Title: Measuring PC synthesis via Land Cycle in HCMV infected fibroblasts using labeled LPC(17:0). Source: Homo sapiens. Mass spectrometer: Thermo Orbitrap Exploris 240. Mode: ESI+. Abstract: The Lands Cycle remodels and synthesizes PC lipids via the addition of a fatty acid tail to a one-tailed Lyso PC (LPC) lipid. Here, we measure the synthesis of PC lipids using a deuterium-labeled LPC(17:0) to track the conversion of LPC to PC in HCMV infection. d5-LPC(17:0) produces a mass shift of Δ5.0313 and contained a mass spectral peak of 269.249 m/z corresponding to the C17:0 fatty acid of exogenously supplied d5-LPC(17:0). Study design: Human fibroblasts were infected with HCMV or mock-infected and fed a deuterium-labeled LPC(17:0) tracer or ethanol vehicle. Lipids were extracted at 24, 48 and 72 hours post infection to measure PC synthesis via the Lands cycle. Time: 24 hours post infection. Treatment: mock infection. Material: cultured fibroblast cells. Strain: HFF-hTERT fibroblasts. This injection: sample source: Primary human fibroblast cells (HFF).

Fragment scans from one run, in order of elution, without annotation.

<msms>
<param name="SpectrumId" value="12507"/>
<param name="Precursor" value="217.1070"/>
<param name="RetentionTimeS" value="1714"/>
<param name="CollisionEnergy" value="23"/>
<m_z>217.1068 217.1586 217.1214 217.0461</m_z>
<rel_int>100 59 56 36</rel_int>
</msms>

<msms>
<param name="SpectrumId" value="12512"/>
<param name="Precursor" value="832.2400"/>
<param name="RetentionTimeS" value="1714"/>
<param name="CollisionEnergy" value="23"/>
<m_z>355.0697 299.0627 228.9587 228.9739 239.0952 415.0374 429.0903 355.0447 221.0845 503.1044 281.0520 355.0959 400.1712 383.9750 97.0651 633.9872 132.0335 339.1371</m_z>
<rel_int>100 20 18 18 16 15 14 13 13 11 10 9 8 7 7 7 7 7</rel_int>
</msms>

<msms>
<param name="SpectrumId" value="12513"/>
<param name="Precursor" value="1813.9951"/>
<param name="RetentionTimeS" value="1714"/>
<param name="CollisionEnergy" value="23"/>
<m_z>1423.6300 294.3487 627.4064 204.8450 170.6568 154.2087 539.9201 734.2149 1139.3763 624.3524</m_z>
<rel_int>100 99 95 94 93 92 90 89 88 84</rel_int>
</msms>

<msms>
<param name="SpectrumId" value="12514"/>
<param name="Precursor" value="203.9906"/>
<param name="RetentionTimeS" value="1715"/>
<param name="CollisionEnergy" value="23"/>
<m_z>203.9906 53.0290 51.9993</m_z>
<rel_int>100 13 12</rel_int>
</msms>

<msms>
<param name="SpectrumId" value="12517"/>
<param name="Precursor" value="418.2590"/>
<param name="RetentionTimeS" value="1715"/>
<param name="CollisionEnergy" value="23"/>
<m_z>232.2384 124.1660 313.0022 60.0714 206.1746 166.7954</m_z>
<rel_int>100 98 87 86 82 80</rel_int>
</msms>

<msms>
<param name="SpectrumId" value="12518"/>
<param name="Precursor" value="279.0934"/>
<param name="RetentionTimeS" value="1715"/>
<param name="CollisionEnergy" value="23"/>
<m_z>279.0928 199.0715 246.7426 83.0870 118.9447 208.2663 56.9960</m_z>
<rel_int>100 6 5 5 5 5 5</rel_int>
</msms>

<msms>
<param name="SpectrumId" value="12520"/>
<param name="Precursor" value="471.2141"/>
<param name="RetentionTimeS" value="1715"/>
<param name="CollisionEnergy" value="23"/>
<m_z>471.2153 270.8554 436.1653 89.8625 249.1837 50.9113 56.9686</m_z>
<rel_int>100 35 34 33 33 32 32</rel_int>
</msms>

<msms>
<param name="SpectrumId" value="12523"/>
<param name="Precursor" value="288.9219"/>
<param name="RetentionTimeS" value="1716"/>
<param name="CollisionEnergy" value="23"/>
<m_z>220.9345 82.9983 78.9081 245.1538 117.0553</m_z>
<rel_int>100 81 72 66 63</rel_int>
</msms>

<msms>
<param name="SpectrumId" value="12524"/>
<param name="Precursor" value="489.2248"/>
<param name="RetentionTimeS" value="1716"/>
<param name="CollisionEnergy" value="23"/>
<m_z>489.2254 400.9849 408.3904 316.7516 249.7265 216.8943 157.1164 60.9114 67.0660 161.0730 57.9155</m_z>
<rel_int>100 10 8 7 7 7 7 7 7 7 6</rel_int>
</msms>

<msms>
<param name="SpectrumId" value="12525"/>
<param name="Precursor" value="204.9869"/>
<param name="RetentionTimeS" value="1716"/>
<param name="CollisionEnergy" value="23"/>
<m_z>204.9868 202.0895 88.9781 185.9030 185.0418 59.0148 126.1180 148.9337</m_z>
<rel_int>100 19 14 10 10 10 10 9</rel_int>
</msms>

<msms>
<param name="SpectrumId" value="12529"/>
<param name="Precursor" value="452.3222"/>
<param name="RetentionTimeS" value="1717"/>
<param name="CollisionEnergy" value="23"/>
<m_z>228.9615 202.0894 371.9141 305.9113 291.9534 180.0801 254.3074 176.1800</m_z>
<rel_int>100 56 25 24 23 22 22 22</rel_int>
</msms>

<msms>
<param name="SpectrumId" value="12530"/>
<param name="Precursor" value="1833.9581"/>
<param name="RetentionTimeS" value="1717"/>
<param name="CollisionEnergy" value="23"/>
<m_z>1424.9872 185.3707 326.4376 1462.2791 187.3336 1027.2371 456.3683 1008.0081 776.3003 345.2088 904.0138 342.6968 186.1748</m_z>
<rel_int>100 92 88 86 82 82 81 81 78 77 75 75 66</rel_int>
</msms>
